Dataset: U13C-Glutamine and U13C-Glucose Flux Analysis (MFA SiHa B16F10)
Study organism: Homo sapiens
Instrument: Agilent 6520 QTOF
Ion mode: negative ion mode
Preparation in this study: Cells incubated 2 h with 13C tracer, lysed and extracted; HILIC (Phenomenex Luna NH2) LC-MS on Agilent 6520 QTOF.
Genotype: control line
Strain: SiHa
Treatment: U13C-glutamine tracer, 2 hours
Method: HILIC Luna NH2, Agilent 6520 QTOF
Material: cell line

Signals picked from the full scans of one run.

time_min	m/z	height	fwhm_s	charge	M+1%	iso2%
16.92	517.037	3.7e3	19	-	-	-
16.93	613.145	1.1e4	22	1	29	12
16.95	308.076	5.1e3	54	-	-	-
16.97	436.969	3.4e3	29	-	-	-
16.98	352.857	4.7e3	75	-	-	-
16.98	176.940	3.8e3	13	-	-	-
17.00	312.891	2.0e4	16	1	19	21
17.00	294.883	1.0e4	18	-	-	-
17.00	236.907	3.5e3	16	-	-	-
17.02	234.914	3.3e4	16	1	10	11
17.02	1040.038	1.0e4	4	1	30	-
17.02	966.001	8.5e3	4	-	-	-
17.02	78.960	3.6e3	19	-	-	-
17.03	174.948	4.7e4	20	-	-	-
17.03	252.924	1.7e4	15	-	-	-
17.03	330.899	9.0e3	15	1	16	-
17.03	372.858	5.8e3	16	-	-	-
17.03	390.865	5.7e3	15	1	29	-
17.05	398.859	3.8e3	22	-	-	-
17.20	247.056	6.5e3	18	-	-	-
17.25	176.897	1.0e4	18	-	-	-
17.27	195.906	1.1e4	19	-	-	-
17.28	194.907	6.7e4	18	-	-	-
17.28	272.882	2.3e4	18	1	23	-
17.28	285.075	7.7e3	23	1	15	-
17.28	196.907	7.3e3	19	-	-	-
17.30	350.857	7.3e3	18	1	26	-
17.32	116.929	8.5e3	19	-	-	-
17.33	192.904	9.1e3	314	-	-	-
17.35	980.016	1.5e5	4	1	21	5
17.35	119.036	3.1e4	4	-	-	-
17.35	805.985	2.3e4	4	1	15	-
17.35	1040.039	1.9e4	4	1	27	-
17.35	965.999	1.4e4	4	1	37	-
17.35	116.963	5.3e3	158	-	-	-
17.35	983.001	4.7e3	4	-	-	-
17.37	303.084	1.5e4	23	1	19	-
17.50	114.927	4.9e3	212	-	-	-
17.68	214.913	3.5e3	37	-	-	-
17.77	422.088	6.4e3	17	1	23	-
17.97	579.027	1.1e4	19	1	21	7
17.98	402.995	4.5e3	21	-	-	-
18.05	294.994	1.0e4	24	-	-	-
18.05	188.904	4.1e3	182	-	-	-
18.07	114.020	6.0e3	23	-	-	-
18.07	205.037	5.6e3	21	-	-	-
18.08	191.020	1.8e5	21	1	10	12
18.08	195.033	6.6e4	22	-	-	-
18.08	196.037	2.3e4	22	1	20	-
18.08	194.030	2.1e4	22	-	-	-
18.08	115.023	7.6e3	21	-	-	-
18.10	299.008	4.4e3	21	-	-	-
18.15	111.010	1.3e4	23	-	-	-
18.15	129.020	5.6e3	24	-	-	-
18.17	248.870	4.2e3	193	-	-	-
18.27	194.937	5.6e3	17	-	-	-
18.28	270.931	4.3e3	58	-	-	-
18.40	194.924	5.3e3	5	-	-	-
18.45	210.915	1.4e4	306	-	-	-
18.48	440.132	3.4e4	21	-	-	-
18.50	402.011	4.1e3	19	-	-	-
18.50	212.912	4.1e3	282	-	-	-
18.53	441.135	8.5e3	21	1	19	-
18.58	132.937	9.4e3	220	-	-	-
18.65	272.881	4.1e3	38	-	-	-
18.78	402.996	1.5e4	20	1	13	6
18.78	286.912	5.2e3	120	-	-	-
18.83	503.999	5.9e3	21	-	-	-
18.83	214.913	4.3e3	89	-	-	-
18.85	426.022	4.8e4	20	1	14	-
18.85	307.080	5.2e3	39	-	-	-
18.92	463.978	8.9e3	19	-	-	-
19.05	194.936	5.3e3	43	-	-	-
19.13	270.882	1.1e4	333	-	-	-
19.17	358.018	1.3e4	20	1	14	13
19.17	502.013	5.1e3	25	1	28	-
19.18	302.052	1.0e5	22	-	-	-
19.18	424.036	1.0e4	21	-	-	-
19.18	216.052	9.0e3	21	-	-	-
19.18	325.080	6.2e3	22	-	-	-
19.18	172.062	5.4e3	22	-	-	-
19.20	320.063	1.8e5	22	1	13	3
19.20	240.052	2.5e4	22	1	14	-
19.23	303.055	1.4e4	23	1	28	12
19.23	194.905	5.8e3	51	-	-	-
19.23	342.044	5.3e3	19	-	-	-
19.23	270.932	3.8e3	72	-	-	-
19.27	196.061	3.6e3	22	1	19	-
19.33	194.922	5.9e3	17	-	-	-
19.43	338.988	4.8e3	19	-	-	-
19.50	208.935	3.4e3	120	-	-	-
19.65	1040.038	5.3e3	5	-	-	-
19.67	442.017	8.6e3	19	1	15	-
19.80	307.078	6.0e3	98	-	-	-
19.83	371.539	4.8e3	23	-	-	-
19.88	306.077	3.9e4	153	-	-	-
20.00	272.882	4.6e3	55	1	17	-
20.12	194.905	7.6e3	150	-	-	-
20.28	270.933	3.9e3	30	-	-	-
20.38	481.977	2.0e4	25	-	-	-
20.43	402.011	9.9e3	22	-	-	-
20.45	519.930	7.8e3	23	-	-	-
20.50	413.857	4.1e3	12	-	-	-
20.52	558.874	4.2e3	26	-	-	-
20.57	424.977	4.7e3	23	-	-	-
20.58	402.995	4.0e4	23	1	13	5
20.58	520.916	2.6e4	24	1	15	13
20.58	504.944	1.2e4	23	-	-	-
20.58	580.864	5.6e3	11	-	-	-
20.60	480.974	8.9e3	24	-	-	-
20.60	440.944	6.5e3	20	-	-	-
20.62	524.918	1.3e4	24	-	-	-
20.62	542.921	8.9e3	26	-	-	-
20.63	482.961	1.1e5	23	1	13	5
20.67	485.972	5.8e3	24	-	-	-
20.72	158.926	6.0e3	30	-	-	-
20.75	346.056	4.5e3	27	-	-	-
20.75	78.960	3.4e3	32	-	-	-
20.77	544.944	7.7e3	28	-	-	-
20.77	503.998	6.1e3	27	-	-	-
20.80	661.941	4.6e3	22	1	35	25
20.82	426.022	7.2e4	27	-	-	-
20.82	527.969	2.1e4	28	-	-	-
20.82	545.943	6.2e3	27	-	-	-
20.82	408.011	3.9e3	28	1	24	-
20.82	587.936	3.6e3	32	-	-	-
20.83	505.988	2.5e5	24	1	13	4
20.83	543.944	5.4e4	27	-	-	-
20.83	565.948	2.0e4	24	-	-	-
20.83	603.909	6.5e3	27	1	30	21
20.85	547.944	2.2e4	24	1	21	18
20.85	581.900	6.6e3	30	-	-	-
20.85	583.962	6.5e3	24	1	23	-
20.87	427.024	9.5e3	28	-	-	-
20.87	528.971	3.5e3	28	1	45	-
20.88	448.003	7.9e3	31	-	-	-
20.88	566.950	4.3e3	24	-	-	-
20.88	643.928	4.0e3	22	1	29	-
21.13	413.862	5.0e3	65	-	-	-
21.13	272.882	4.4e3	64	1	24	-
21.17	194.935	6.3e3	150	-	-	-
21.32	233.925	8.4e3	190	-	-	-
21.40	272.883	4.7e3	163	-	-	-
21.55	196.906	3.8e3	159	-	-	-
21.63	399.864	3.6e3	107	-	-	-
21.68	559.938	4.0e3	21	1	26	-
21.70	521.983	2.2e4	22	1	15	-
21.72	442.017	1.2e4	22	1	17	-
22.02	196.908	3.5e3	20	-	-	-
22.28	551.194	6.7e3	25	2	59	-
22.28	1103.392	3.4e3	25	-	-	-
22.47	194.905	4.5e3	6	-	-	-
22.48	194.937	5.3e3	6	-	-	-
22.52	441.872	7.8e3	386	-	-	-
22.53	413.860	5.3e3	53	-	-	-
22.53	330.848	3.4e3	215	-	-	-
22.57	379.909	4.1e3	342	-	-	-
22.62	442.870	5.6e3	386	1	27	-
22.65	622.823	5.3e3	334	-	-	-
22.68	700.799	4.1e3	372	-	-	-
22.75	501.839	5.5e3	385	-	-	-
22.78	440.872	2.1e4	390	-	-	-
22.85	258.921	2.8e4	415	-	-	-
22.85	194.905	3.9e3	8	-	-	-
22.87	517.852	1.1e4	386	-	-	-
22.88	194.938	5.3e3	8	-	-	-
22.88	544.846	3.5e3	268	-	-	-
22.92	519.849	9.2e3	388	-	-	-
22.93	621.826	3.6e3	302	-	-	-
22.95	682.790	5.9e3	372	-	-	-
23.00	194.932	5.6e3	27	-	-	-
23.03	615.720	3.4e3	24	-	-	-
23.05	380.905	7.8e3	356	-	-	-
23.07	257.925	7.4e3	375	-	-	-
23.12	520.848	7.2e3	353	-	-	-
23.12	681.793	3.9e3	325	-	-	-
23.15	499.842	6.1e3	384	-	-	-
23.15	260.919	4.0e3	405	-	-	-
23.17	339.897	4.3e3	402	-	-	-
23.23	259.921	5.7e3	393	-	-	-
23.27	518.849	2.3e4	389	-	-	-
23.32	196.905	4.0e3	114	-	-	-
23.33	502.837	3.9e3	384	-	-	-
23.35	194.937	5.5e3	226	-	-	-
23.38	439.876	1.0e4	385	-	-	-
23.47	413.860	5.8e3	11	-	-	-
23.50	336.899	1.3e5	413	-	-	-
23.55	194.937	5.7e3	20	-	-	-
23.60	338.897	2.3e4	412	-	-	-
23.60	260.918	3.5e3	7	-	-	-
23.68	337.898	3.2e4	410	-	-	-
23.68	500.839	1.2e4	386	-	-	-
23.68	318.888	8.9e3	403	-	-	-
23.68	413.858	5.3e3	12	-	-	-
23.72	335.902	3.1e4	409	-	-	-
23.72	760.767	4.3e3	369	-	-	-
23.72	560.806	4.3e3	354	-	-	-
23.73	578.816	1.8e4	388	-	-	-
23.88	413.853	5.3e3	5	-	-	-
23.92	579.816	8.7e3	387	-	-	-
